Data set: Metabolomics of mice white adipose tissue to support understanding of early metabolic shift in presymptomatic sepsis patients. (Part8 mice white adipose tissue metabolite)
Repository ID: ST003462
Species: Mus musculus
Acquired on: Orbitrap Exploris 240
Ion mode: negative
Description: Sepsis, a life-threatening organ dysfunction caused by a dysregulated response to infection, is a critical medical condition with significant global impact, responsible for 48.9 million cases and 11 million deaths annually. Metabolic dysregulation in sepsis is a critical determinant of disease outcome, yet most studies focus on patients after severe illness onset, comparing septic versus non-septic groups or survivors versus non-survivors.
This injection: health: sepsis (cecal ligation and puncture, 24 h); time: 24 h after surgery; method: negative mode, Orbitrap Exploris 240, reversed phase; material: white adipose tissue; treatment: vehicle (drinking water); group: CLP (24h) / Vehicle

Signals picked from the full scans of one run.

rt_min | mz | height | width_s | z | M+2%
7.29 | 339.956 | 1.0e5 | 3 | 1 | -
7.29 | 209.079 | 7.7e4 | 3 | - | -
7.29 | 225.025 | 6.7e4 | 3 | - | -
7.29 | 299.096 | 6.7e4 | 4 | - | -
7.29 | 287.023 | 5.7e4 | 3 | - | -
7.29 | 332.020 | 4.6e4 | 3 | - | -
7.29 | 225.008 | 3.7e4 | 7 | - | -
7.29 | 287.044 | 3.6e4 | 3 | - | -
7.29 | 242.038 | 3.5e4 | 3 | - | -
7.30 | 155.071 | 4.7e4 | 3 | - | -
7.33 | 348.051 | 7.4e4 | 3 | - | -
7.33 | 255.070 | 6.8e4 | 3 | - | -
7.33 | 338.023 | 3.6e4 | 3 | - | -
7.33 | 205.035 | 3.2e4 | 33 | - | -
7.34 | 271.166 | 6.6e4 | 3 | - | -
7.34 | 275.150 | 3.6e4 | 3 | - | -
7.34 | 225.113 | 3.5e4 | 4 | - | -
7.34 | 356.255 | 3.5e4 | 4 | - | -
7.34 | 402.261 | 3.3e4 | 3 | - | -
7.35 | 145.087 | 7.7e4 | 3 | - | -
7.36 | 303.145 | 7.4e4 | 3 | - | -
7.37 | 299.027 | 2.0e5 | 3 | 1 | -
7.38 | 357.197 | 1.1e5 | 3 | - | -
7.38 | 199.098 | 6.3e4 | 4 | - | -
7.39 | 255.062 | 1.2e5 | 3 | - | -
7.39 | 371.255 | 6.3e4 | 3 | - | -
7.39 | 301.202 | 5.5e4 | 3 | - | -
7.39 | 259.119 | 3.2e4 | 3 | - | -
7.41 | 241.039 | 1.3e5 | 3 | - | -
7.41 | 224.027 | 6.3e4 | 4 | - | -
7.41 | 225.025 | 6.2e4 | 3 | - | -
7.41 | 375.933 | 5.4e4 | 3 | - | -
7.41 | 102.934 | 5.1e4 | 8 | - | -
7.41 | 625.430 | 4.3e4 | 3 | - | -
7.42 | 185.082 | 1.2e5 | 3 | - | -
7.42 | 245.139 | 3.5e4 | 5 | - | -
7.44 | 210.077 | 7.9e4 | 3 | - | -
7.44 | 265.108 | 5.6e4 | 2 | - | -
7.45 | 251.129 | 4.9e4 | 3 | - | -
7.46 | 415.954 | 4.8e4 | 3 | - | -
7.46 | 313.111 | 4.4e4 | 3 | - | -
7.46 | 431.030 | 3.8e4 | 4 | - | -
7.47 | 403.197 | 3.7e4 | 3 | - | -
7.49 | 165.979 | 1.7e5 | 3 | - | -
7.49 | 102.933 | 4.7e4 | 6 | - | -
7.50 | 295.155 | 8.7e4 | 4 | - | -
7.50 | 159.103 | 4.4e4 | 3 | - | -
7.50 | 213.113 | 3.2e4 | 11 | - | -
7.52 | 297.171 | 1.3e5 | 3 | - | -
7.52 | 168.103 | 7.1e4 | 2 | - | -
7.54 | 435.958 | 1.7e5 | 3 | - | -
7.54 | 269.086 | 5.2e4 | 3 | - | -
7.55 | 185.118 | 8.4e4 | 3 | - | -
7.55 | 190.949 | 6.1e4 | 3 | - | -
7.55 | 102.934 | 5.4e4 | 3 | - | -
7.56 | 188.951 | 1.0e5 | 3 | - | -
7.56 | 144.962 | 7.7e4 | 3 | - | -
7.56 | 294.066 | 6.8e4 | 3 | - | -
7.58 | 417.213 | 6.3e4 | 3 | - | -
7.59 | 134.987 | 1.8e5 | 3 | - | -
7.59 | 152.035 | 8.0e4 | 3 | - | -
7.59 | 287.150 | 5.3e4 | 3 | - | -
7.60 | 345.155 | 8.9e4 | 3 | - | -
7.60 | 318.872 | 3.3e4 | 27 | - | -
7.62 | 384.861 | 8.1e4 | 62 | - | -
7.63 | 133.906 | 5.4e4 | 12 | - | -
7.63 | 126.905 | 3.6e4 | 53 | - | -
7.63 | 84.991 | 3.3e4 | 18 | - | -
7.65 | 221.082 | 5.9e4 | 3 | - | -
7.65 | 102.933 | 5.7e4 | 7 | - | -
7.65 | 369.228 | 5.3e4 | 3 | - | -
7.65 | 793.691 | 3.4e4 | 8 | - | -
7.65 | 514.894 | 3.3e4 | 30 | - | -
7.66 | 101.981 | 5.4e4 | 23 | - | -
7.66 | 399.977 | 4.5e4 | 11 | - | -
7.67 | 239.129 | 3.2e4 | 10 | - | -
7.67 | 241.145 | 3.1e4 | 9 | - | -
7.68 | 431.229 | 1.5e5 | 3 | - | -
7.68 | 219.951 | 4.5e4 | 19 | - | -
7.68 | 174.926 | 3.4e4 | 6 | - | -
7.69 | 223.901 | 5.8e4 | 13 | - | -
7.69 | 384.935 | 5.2e4 | 81 | - | -
7.69 | 147.947 | 4.1e4 | 9 | - | -
7.69 | 284.878 | 3.2e4 | 19 | - | -
7.70 | 329.085 | 8.6e4 | 3 | - | -
7.70 | 403.953 | 7.0e4 | 13 | - | -
7.70 | 373.045 | 4.0e4 | 4 | - | -
7.70 | 103.920 | 3.3e4 | 19 | - | -
7.72 | 102.934 | 6.0e4 | 5 | - | -
7.73 | 199.134 | 1.4e5 | 3 | - | -
7.73 | 377.070 | 8.7e4 | 3 | - | -
7.73 | 249.113 | 8.2e4 | 3 | - | -
7.73 | 173.118 | 6.5e4 | 6 | - | -
7.73 | 147.939 | 3.9e4 | 44 | - | -
7.73 | 756.740 | 3.9e4 | 24 | - | -
7.73 | 130.984 | 3.7e4 | 42 | - | -
7.73 | 616.768 | 3.5e4 | 17 | - | -
7.74 | 405.943 | 1.6e5 | 3 | - | -
7.74 | 298.047 | 9.3e4 | 4 | - | -
7.74 | 411.980 | 7.8e4 | 4 | - | -
7.74 | 152.978 | 4.3e4 | 43 | - | -
7.74 | 457.983 | 4.1e4 | 5 | - | -
7.74 | 489.973 | 4.1e4 | 6 | - | -
7.75 | 281.027 | 1.6e5 | 3 | - | -
7.75 | 329.234 | 6.1e4 | 6 | - | -
7.75 | 440.041 | 5.5e4 | 4 | - | -
7.75 | 227.129 | 3.9e4 | 3 | - | -
7.75 | 256.921 | 3.5e4 | 38 | - | -
7.75 | 488.778 | 3.4e4 | 10 | - | -
7.76 | 171.947 | 6.0e4 | 3 | - | -
7.76 | 348.220 | 4.6e4 | 3 | - | -
7.76 | 398.887 | 3.3e4 | 36 | - | -
7.76 | 86.947 | 3.2e4 | 5 | - | -
7.77 | 416.207 | 1.0e5 | 3 | - | -
7.77 | 426.968 | 9.8e4 | 3 | - | -
7.77 | 316.948 | 9.5e4 | 85 | - | -
7.77 | 327.164 | 4.2e4 | 3 | - | -
7.77 | 302.214 | 3.4e4 | 3 | - | -
7.77 | 270.971 | 3.1e4 | 4 | - | -
7.78 | 471.838 | 6.7e4 | 19 | - | -
7.78 | 343.893 | 3.1e4 | 27 | - | -
7.79 | 351.218 | 1.3e5 | 4 | - | -
7.79 | 253.145 | 9.2e4 | 3 | - | -
7.79 | 380.922 | 3.5e4 | 5 | - | -
7.80 | 406.847 | 6.3e4 | 77 | - | -
7.80 | 330.899 | 3.4e4 | 24 | - | -
7.80 | 793.691 | 3.3e4 | 11 | - | -
7.81 | 530.867 | 6.4e4 | 61 | - | -
7.81 | 464.803 | 4.8e4 | 78 | - | -
7.81 | 544.819 | 4.2e4 | 71 | - | -
7.81 | 604.793 | 4.2e4 | 13 | - | -
7.81 | 679.705 | 4.2e4 | 20 | - | -
7.81 | 598.780 | 3.3e4 | 27 | - | -
7.81 | 174.865 | 3.2e4 | 14 | - | -
7.81 | 477.779 | 3.1e4 | 19 | - | -
7.83 | 370.003 | 1.4e5 | 3 | - | -
7.83 | 447.981 | 1.1e5 | 3 | - | -
7.83 | 411.881 | 7.5e4 | 24 | - | -
7.83 | 754.740 | 5.7e4 | 30 | - | -
7.83 | 511.819 | 3.7e4 | 5 | - | -
7.83 | 608.736 | 3.5e4 | 13 | - | -
7.83 | 458.862 | 3.4e4 | 19 | - | -
7.84 | 363.924 | 1.5e5 | 3 | - | -
7.84 | 371.958 | 1.4e5 | 3 | - | -
7.84 | 355.029 | 1.3e5 | 3 | - | -
7.84 | 365.922 | 1.1e5 | 3 | - | -
7.84 | 427.989 | 1.1e5 | 3 | - | -
7.84 | 377.947 | 8.4e4 | 3 | - | -
7.84 | 321.982 | 6.8e4 | 3 | - | -
7.84 | 102.933 | 6.6e4 | 3 | - | -
7.84 | 476.830 | 6.6e4 | 76 | - | -
7.84 | 386.931 | 6.4e4 | 3 | - | -
7.84 | 239.060 | 5.6e4 | 3 | - | -
7.84 | 324.908 | 4.4e4 | 37 | - | -
7.84 | 102.957 | 3.7e4 | 83 | - | -
7.85 | 130.936 | 9.5e4 | 38 | - | -
7.85 | 99.926 | 9.4e4 | 18 | - | -
7.85 | 183.856 | 4.7e4 | 11 | - | -
7.85 | 126.874 | 4.2e4 | 15 | - | -
7.85 | 241.914 | 4.0e4 | 4 | - | -
7.85 | 158.939 | 3.9e4 | 36 | - | -
7.85 | 114.949 | 3.8e4 | 13 | - | -
7.86 | 229.145 | 8.4e4 | 3 | - | -
7.86 | 121.904 | 5.4e4 | 13 | - | -
7.86 | 355.158 | 3.6e4 | 5 | - | -
7.86 | 184.856 | 3.2e4 | 13 | - | -
7.87 | 474.835 | 1.4e5 | 84 | - | -
7.87 | 426.829 | 4.2e4 | 44 | - | -
7.88 | 620.764 | 1.2e5 | 79 | - | -
7.88 | 219.951 | 8.0e4 | 14 | - | -
7.88 | 488.829 | 7.6e4 | 70 | - | -
7.88 | 556.765 | 5.2e4 | 42 | - | -
7.88 | 324.835 | 5.1e4 | 66 | - | -
7.88 | 327.831 | 4.9e4 | 69 | - | -
7.88 | 756.740 | 3.9e4 | 14 | - | -
7.89 | 141.913 | 4.8e4 | 42 | - | -
7.89 | 204.897 | 3.3e4 | 13 | - | -
7.89 | 100.953 | 3.3e4 | 15 | - | -
7.90 | 396.891 | 8.5e4 | 82 | - | -
7.90 | 265.148 | 4.3e4 | 17 | - | -
7.90 | 327.906 | 4.2e4 | 71 | - | -
7.90 | 403.849 | 4.0e4 | 42 | - | -
7.90 | 507.876 | 3.6e4 | 42 | - | -
7.90 | 297.925 | 3.5e4 | 31 | - | -
7.90 | 392.894 | 3.3e4 | 23 | - | -
7.90 | 179.903 | 3.3e4 | 38 | - | -
7.90 | 598.779 | 3.2e4 | 3 | - | -
7.91 | 420.251 | 1.5e5 | 3 | - | -
7.91 | 608.810 | 1.3e5 | 81 | - | -
7.91 | 533.775 | 9.1e4 | 70 | - | -
7.91 | 538.826 | 3.4e4 | 28 | - | -
7.91 | 678.797 | 3.3e4 | 27 | - | -
7.91 | 288.936 | 3.3e4 | 9 | - | -
7.92 | 223.901 | 8.3e4 | 13 | - | -
7.92 | 465.787 | 5.8e4 | 55 | - | -
7.92 | 341.179 | 4.7e4 | 5 | - | -
7.92 | 263.866 | 3.9e4 | 27 | - | -
7.92 | 519.778 | 3.4e4 | 28 | - | -
7.94 | 271.929 | 8.0e4 | 62 | - | -
7.94 | 102.934 | 6.7e4 | 9 | - | -
7.94 | 355.849 | 3.8e4 | 49 | - | -
7.94 | 744.784 | 3.7e4 | 14 | - | -
7.95 | 104.929 | 4.1e4 | 29 | - | -
7.95 | 326.188 | 3.7e4 | 35 | - | -
7.96 | 676.797 | 8.7e4 | 58 | - | -
7.96 | 294.954 | 5.1e4 | 67 | - | -
7.96 | 690.749 | 4.2e4 | 26 | - | -
7.96 | 89.941 | 3.4e4 | 6 | - | -
7.96 | 450.841 | 3.4e4 | 5 | - | -
7.96 | 390.872 | 3.3e4 | 31 | - | -
7.96 | 474.193 | 3.2e4 | 12 | - | -
7.97 | 223.134 | 1.2e5 | 3 | - | -
7.97 | 239.067 | 1.2e5 | 3 | - | -
7.97 | 418.041 | 1.1e5 | 3 | - | -
7.97 | 407.169 | 7.5e4 | 4 | - | -
7.97 | 473.836 | 7.0e4 | 83 | - | -
7.97 | 688.752 | 6.9e4 | 79 | - | -
7.97 | 430.066 | 6.3e4 | 3 | - | -
7.97 | 250.884 | 6.0e4 | 71 | - | -
7.97 | 146.935 | 5.2e4 | 69 | - | -
7.97 | 511.827 | 5.1e4 | 53 | - | -
7.97 | 556.817 | 4.1e4 | 54 | - | -
7.97 | 133.904 | 3.4e4 | 55 | - | -
7.97 | 766.695 | 3.3e4 | 21 | - | -
7.97 | 149.003 | 3.1e4 | 7 | - | -
7.98 | 438.099 | 1.9e5 | 3 | - | -
7.98 | 340.854 | 1.1e5 | 80 | - | -
7.98 | 219.951 | 7.9e4 | 10 | - | -
7.98 | 211.134 | 5.6e4 | 3 | - | -
7.98 | 410.812 | 4.1e4 | 18 | - | -
8.00 | 435.206 | 7.9e4 | 4 | - | -
8.00 | 446.161 | 4.8e4 | 44 | - | -
8.00 | 530.792 | 4.3e4 | 51 | - | -
8.00 | 465.964 | 3.2e4 | 3 | - | -
8.01 | 119.908 | 1.9e5 | 10 | - | -
8.01 | 231.871 | 4.6e4 | 61 | - | -
8.01 | 283.856 | 4.4e4 | 22 | - | -
8.01 | 142.929 | 3.4e4 | 4 | - | -
8.02 | 223.901 | 9.4e4 | 9 | - | -
8.02 | 195.139 | 8.9e4 | 3 | - | -
8.02 | 245.887 | 7.6e4 | 57 | - | -
8.02 | 212.911 | 7.1e4 | 7 | - | -
8.02 | 412.192 | 5.1e4 | 51 | - | -
8.02 | 200.859 | 4.7e4 | 16 | - | -
8.02 | 484.834 | 4.6e4 | 73 | - | -
8.02 | 437.222 | 3.4e4 | 5 | - | -
8.02 | 385.164 | 3.1e4 | 12 | - | -
8.03 | 473.996 | 1.5e5 | 7 | 1 | -
8.03 | 226.966 | 7.8e4 | 83 | - | -
8.03 | 103.920 | 5.5e4 | 59 | - | -
8.03 | 394.817 | 3.7e4 | 14 | - | -
8.03 | 171.886 | 3.2e4 | 18 | - | -
8.05 | 622.707 | 6.6e4 | 75 | - | -
8.05 | 463.967 | 6.3e4 | 5 | - | -
8.05 | 349.903 | 4.6e4 | 81 | - | -
8.05 | 294.869 | 4.5e4 | 67 | - | -
8.05 | 624.707 | 4.3e4 | 54 | - | -
8.05 | 436.132 | 3.6e4 | 30 | - | -
8.05 | 539.825 | 3.5e4 | 46 | - | -
8.05 | 538.801 | 3.1e4 | 13 | - | -
8.06 | 419.959 | 1.8e5 | 3 | - | -
8.06 | 194.082 | 6.4e4 | 3 | - | -
8.06 | 517.780 | 3.7e4 | 28 | - | -
8.07 | 243.160 | 1.7e5 | 3 | - | -
8.07 | 248.887 | 1.4e5 | 46 | - | -
8.07 | 195.874 | 8.8e4 | 40 | - | -
8.07 | 260.917 | 4.6e4 | 76 | - | -
8.07 | 141.936 | 3.2e4 | 17 | - | -
8.08 | 542.822 | 9.9e4 | 83 | - | -
8.08 | 316.875 | 8.0e4 | 90 | - | -
8.08 | 143.932 | 3.8e4 | 58 | - | -
8.08 | 251.938 | 3.3e4 | 16 | - | -
8.09 | 462.878 | 1.1e5 | 77 | - | -
8.09 | 219.951 | 7.7e4 | 10 | - | -
8.09 | 487.994 | 6.7e4 | 4 | - | -
8.09 | 257.919 | 4.6e4 | 70 | - | -
8.09 | 330.899 | 3.7e4 | 21 | - | -
8.10 | 660.169 | 1.6e5 | 3 | 1 | -
8.10 | 601.323 | 9.4e4 | 3 | - | -
8.10 | 435.206 | 6.4e4 | 3 | - | -
8.11 | 344.038 | 1.8e5 | 2 | - | -
8.11 | 334.010 | 1.6e5 | 3 | - | -
8.11 | 362.049 | 1.4e5 | 3 | - | -
8.11 | 382.012 | 1.3e5 | 3 | - | -
8.11 | 102.934 | 7.8e4 | 11 | - | -
8.11 | 156.895 | 4.4e4 | 69 | - | -
8.11 | 528.954 | 4.4e4 | 3 | - | -
8.12 | 346.054 | 1.6e5 | 4 | - | -
8.12 | 336.026 | 1.1e5 | 5 | - | -
8.12 | 227.165 | 1.1e5 | 3 | - | -
8.12 | 394.085 | 7.5e4 | 3 | - | -
8.12 | 338.023 | 7.0e4 | 3 | - | -
8.12 | 478.777 | 5.4e4 | 66 | - | -
8.12 | 256.868 | 3.8e4 | 23 | - | -
8.12 | 598.779 | 3.1e4 | 7 | - | -
8.13 | 474.781 | 4.3e4 | 79 | - | -
8.13 | 147.942 | 3.9e4 | 14 | - | -
8.13 | 492.195 | 3.5e4 | 9 | - | -
8.14 | 411.306 | 1.8e5 | 3 | - | -
8.14 | 457.312 | 9.3e4 | 3 | - | -
8.14 | 546.199 | 6.1e4 | 3 | - | -
8.14 | 178.904 | 4.2e4 | 39 | - | -
8.14 | 380.922 | 3.4e4 | 24 | - | -
8.15 | 482.790 | 1.4e5 | 76 | - | -
8.15 | 162.893 | 7.4e4 | 53 | - | -
8.15 | 622.761 | 6.5e4 | 69 | - | -
8.15 | 660.824 | 4.5e4 | 38 | - | -
8.15 | 616.768 | 3.7e4 | 28 | - | -
8.17 | 538.826 | 3.6e4 | 8 | - | -
8.17 | 394.817 | 3.5e4 | 11 | - | -
8.18 | 352.853 | 1.1e5 | 54 | - | -
8.19 | 123.878 | 1.0e5 | 57 | - | -
8.19 | 223.901 | 9.6e4 | 7 | - | -
8.19 | 219.950 | 8.2e4 | 10 | - | -
8.19 | 200.859 | 7.2e4 | 3 | - | -
8.19 | 358.841 | 5.2e4 | 70 | - | -
8.19 | 165.844 | 4.7e4 | 52 | - | -
8.19 | 174.951 | 3.4e4 | 61 | - | -
8.20 | 420.841 | 1.2e5 | 70 | - | -
8.20 | 131.951 | 8.3e4 | 59 | - | -
8.20 | 511.793 | 6.7e4 | 18 | - | -
8.20 | 669.749 | 4.5e4 | 73 | - | -
8.20 | 88.933 | 4.2e4 | 67 | - | -
8.20 | 673.741 | 4.0e4 | 3 | - | -
8.20 | 203.074 | 3.7e4 | 7 | - | -
8.20 | 221.842 | 3.5e4 | 28 | - | -
8.21 | 686.753 | 1.0e5 | 44 | - | -
8.21 | 601.762 | 7.7e4 | 46 | - | -
8.21 | 610.810 | 5.3e4 | 50 | - | -
8.21 | 187.889 | 4.9e4 | 40 | - | -
8.21 | 295.137 | 3.6e4 | 9 | - | -
8.21 | 611.717 | 3.2e4 | 4 | - | -
8.21 | 579.810 | 3.2e4 | 8 | - | -
8.22 | 484.790 | 9.6e4 | 71 | - | -
8.22 | 310.857 | 7.7e4 | 47 | - | -
8.22 | 242.082 | 6.0e4 | 3 | - | -
8.22 | 191.932 | 5.7e4 | 26 | - | -
8.22 | 624.754 | 4.5e4 | 76 | - | -
8.22 | 93.909 | 4.4e4 | 60 | - | -
8.22 | 187.097 | 3.7e4 | 12 | - | -
8.22 | 209.919 | 3.6e4 | 11 | - | -
8.22 | 417.849 | 3.2e4 | 24 | - | -
8.23 | 476.776 | 1.9e5 | 86 | 1 | -
8.23 | 304.908 | 1.1e5 | 79 | - | -
8.23 | 151.884 | 7.9e4 | 30 | - | -
8.23 | 346.863 | 3.9e4 | 60 | - | -
8.23 | 166.994 | 3.7e4 | 11 | - | -
8.24 | 176.910 | 1.2e5 | 57 | - | -
8.24 | 102.934 | 7.5e4 | 5 | - | -
8.24 | 554.720 | 7.3e4 | 56 | - | -
8.24 | 462.888 | 6.7e4 | 25 | - | -
8.24 | 514.894 | 5.1e4 | 55 | - | -
8.24 | 672.780 | 4.7e4 | 40 | - | -
8.24 | 276.874 | 4.6e4 | 46 | - | -
8.24 | 342.854 | 3.8e4 | 12 | - | -
8.24 | 119.033 | 3.6e4 | 24 | - | -
8.24 | 136.984 | 3.3e4 | 45 | - | -
8.25 | 129.976 | 1.0e5 | 90 | - | -
8.25 | 548.798 | 5.0e4 | 56 | - | -
8.25 | 530.792 | 4.5e4 | 36 | - | -
8.25 | 186.934 | 3.4e4 | 56 | - | -
8.25 | 398.887 | 3.2e4 | 31 | - | -
8.26 | 125.899 | 7.4e4 | 53 | - | -
8.26 | 248.922 | 4.3e4 | 11 | - | -
8.26 | 357.922 | 4.2e4 | 15 | - | -
8.26 | 302.874 | 3.5e4 | 18 | - | -
8.26 | 338.873 | 3.1e4 | 21 | - | -
8.28 | 182.897 | 1.9e5 | 86 | - | -
8.28 | 185.845 | 1.5e5 | 65 | - | -
8.28 | 525.988 | 8.9e4 | 3 | - | -
8.28 | 189.858 | 8.4e4 | 67 | - | -
8.28 | 445.977 | 7.6e4 | 3 | - | -
8.28 | 204.018 | 6.0e4 | 60 | - | -
8.28 | 204.897 | 4.8e4 | 28 | - | -
8.28 | 452.923 | 4.3e4 | 79 | - | -
8.28 | 261.864 | 3.5e4 | 5 | - | -
8.29 | 149.887 | 2.1e5 | 63 | - | -
8.29 | 456.006 | 1.6e5 | 3 | - | -
8.29 | 602.793 | 1.0e5 | 58 | - | -
8.29 | 102.933 | 7.5e4 | 5 | - | -
8.29 | 271.893 | 7.0e4 | 34 | - | -
8.29 | 429.047 | 5.6e4 | 3 | - | -
8.29 | 747.692 | 5.4e4 | 40 | - | -
8.29 | 348.839 | 3.8e4 | 28 | - | -
8.30 | 462.805 | 8.9e4 | 85 | - | -
8.30 | 589.762 | 6.3e4 | 61 | - | -
8.30 | 212.882 | 5.7e4 | 47 | - | -
8.30 | 318.798 | 5.1e4 | 59 | - | -
8.30 | 270.971 | 4.0e4 | 57 | - | -
8.30 | 141.868 | 3.5e4 | 28 | - | -
8.30 | 333.864 | 3.3e4 | 25 | - | -
8.31 | 404.846 | 1.6e5 | 85 | - | -
8.31 | 328.904 | 1.0e5 | 74 | - | -
8.31 | 257.176 | 6.3e4 | 3 | - | -
8.31 | 617.767 | 4.7e4 | 63 | - | -
8.31 | 744.784 | 3.4e4 | 13 | - | -
8.32 | 173.909 | 8.7e4 | 59 | - | -
8.32 | 219.951 | 6.5e4 | 3 | - | -
8.32 | 235.858 | 6.2e4 | 38 | - | -
8.32 | 210.867 | 6.1e4 | 47 | - | -
